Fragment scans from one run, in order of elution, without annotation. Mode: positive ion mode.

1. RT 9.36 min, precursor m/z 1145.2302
70.0650,35
152.0704,40
226.1187,42
277.1178,207
282.1814,49
474.1866,628
616.2974,115
1108.5557,80
1145.2317,999

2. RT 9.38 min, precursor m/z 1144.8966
152.0714,32
226.1176,36
277.1183,248
380.1815,99
390.2011,110
474.1871,667
493.2669,43
616.2988,99
1108.5535,80
1144.8979,999

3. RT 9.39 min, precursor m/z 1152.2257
152.0711,142
226.1176,133
277.1197,441
380.1814,705
474.1876,999
1144.8964,154

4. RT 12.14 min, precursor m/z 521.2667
104.1070,86
184.0735,999
236.1513,52
479.1862,115

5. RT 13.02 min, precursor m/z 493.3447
86.0965,103
104.1072,551
184.0735,999
196.0735,45
493.3434,81

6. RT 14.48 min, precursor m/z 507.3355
86.0963,118
104.1067,999
124.9996,113
184.0731,373

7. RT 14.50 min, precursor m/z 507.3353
86.0963,110
104.1069,999
124.9998,114
184.0732,357

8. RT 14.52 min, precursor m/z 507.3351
86.0965,113
104.1070,999
124.9999,118
184.0733,376

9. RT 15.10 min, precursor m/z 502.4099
95.0859,46
119.0854,60
236.1492,999
361.2746,347
502.4081,639

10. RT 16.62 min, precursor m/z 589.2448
471.2140,34
485.2346,106
529.2226,158
587.2269,41
589.2434,999

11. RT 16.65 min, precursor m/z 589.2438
471.2191,41
485.2328,129
529.2236,162
587.2275,43
589.2435,999

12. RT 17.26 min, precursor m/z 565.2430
420.2340,51
503.2429,146
521.2526,115
565.2424,999

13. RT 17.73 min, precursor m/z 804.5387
86.0959,33
124.9993,30
184.0733,999
196.0735,130
804.5375,147

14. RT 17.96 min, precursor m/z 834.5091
184.0731,999
277.1798,141
617.4777,78
834.5142,145

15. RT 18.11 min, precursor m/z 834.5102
86.0955,15
184.0727,999
277.1790,337
617.4762,192
649.5013,78
834.5077,353

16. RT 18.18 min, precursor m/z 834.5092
86.0957,15
184.0731,999
277.1798,223
617.4767,120
649.5027,67
802.4850,20
834.5102,231

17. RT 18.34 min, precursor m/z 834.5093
86.0956,14
184.0728,999
277.1795,140
617.4749,84
649.5012,30
834.5087,154

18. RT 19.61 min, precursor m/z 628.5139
81.0703,51
85.0285,564
95.0858,161
145.0498,189
628.5137,999

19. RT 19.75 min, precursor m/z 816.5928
104.1068,228
146.9814,76
184.0731,999
798.5842,25
814.6244,75
816.5933,311

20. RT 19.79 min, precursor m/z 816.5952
104.1070,345
132.1017,118
184.0732,999
798.5840,46
814.6248,81
816.5931,439

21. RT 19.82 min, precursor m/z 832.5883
104.1068,117
132.1019,56
184.0731,999
244.9913,43
832.5869,250

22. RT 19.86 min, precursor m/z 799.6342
86.0962,46
104.1070,14
124.9997,39
184.0732,999
185.0763,114
797.6210,119

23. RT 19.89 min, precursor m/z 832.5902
104.1071,157
132.1024,72
184.0735,999
220.0378,43
832.5898,280

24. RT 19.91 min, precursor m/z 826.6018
86.0963,38
104.1073,97
125.0001,32
184.0736,999
823.6385,87
824.6470,104
826.6035,130

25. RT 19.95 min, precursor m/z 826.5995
86.0966,40
104.1072,104
132.1019,31
184.0735,999
823.6382,80
824.6458,100
826.6019,125

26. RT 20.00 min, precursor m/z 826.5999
86.0964,39
104.1068,101
124.9996,33
184.0729,999
823.6353,78
824.6435,114
826.5992,147

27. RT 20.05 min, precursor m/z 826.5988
86.0968,39
104.1073,109
132.1019,35
184.0736,999
823.6394,82
824.6458,106
826.6036,138

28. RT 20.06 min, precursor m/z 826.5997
104.1069,124
132.1016,39
184.0730,999
823.6358,82
824.6435,94
826.5987,148

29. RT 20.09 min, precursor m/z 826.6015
86.0965,44
104.1069,112
132.1014,40
184.0732,999
823.6363,84
824.6453,104
826.6019,148

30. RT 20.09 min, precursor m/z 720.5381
104.1069,999
132.1019,296
184.0729,398
361.2734,46
720.5391,812

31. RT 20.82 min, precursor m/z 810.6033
86.0966,41
184.0734,999
196.0736,103
810.5989,158

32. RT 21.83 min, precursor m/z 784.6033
86.0965,46
184.0739,999
236.1494,114
520.3649,47
782.5699,56
784.6066,441

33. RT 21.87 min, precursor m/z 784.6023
86.0967,33
184.0738,999
236.1501,114
522.3785,45
784.6060,407

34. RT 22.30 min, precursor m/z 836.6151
86.0966,40
184.0742,999
836.6199,151

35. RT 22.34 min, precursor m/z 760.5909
86.0970,30
125.0007,25
184.0742,999
236.1507,100
474.3801,29
498.3822,65
520.3647,36
758.5947,105
760.5940,310

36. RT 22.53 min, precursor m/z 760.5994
86.0968,35
125.0003,31
184.0738,999
236.1501,141
480.3706,27
498.3809,148
520.3657,27
758.5923,79
760.6003,407

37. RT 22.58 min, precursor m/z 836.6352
86.0970,35
124.9998,24
184.0737,999
236.1504,109
522.3803,158
550.4121,47
836.6381,512

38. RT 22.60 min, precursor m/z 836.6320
86.0971,38
125.0000,31
184.0739,999
236.1502,120
522.3812,133
550.4129,39
836.6375,356

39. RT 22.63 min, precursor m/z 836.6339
86.0965,35
184.0739,999
236.1507,101
522.3805,129
836.6376,469

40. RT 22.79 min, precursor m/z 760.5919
86.0967,34
101.0711,197
125.0004,31
184.0737,999
236.1496,80
498.3798,72
758.6149,40
760.5958,318

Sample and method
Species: Orbicella faveolata
Instrument: impact II
Preparation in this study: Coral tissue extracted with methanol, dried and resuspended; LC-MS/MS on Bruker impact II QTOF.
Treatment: amoxicillin and epoxy
Setting: ECA
Time: Fall
Material: coral tissue extract
Health: healthy (SCTLD absent)
Study: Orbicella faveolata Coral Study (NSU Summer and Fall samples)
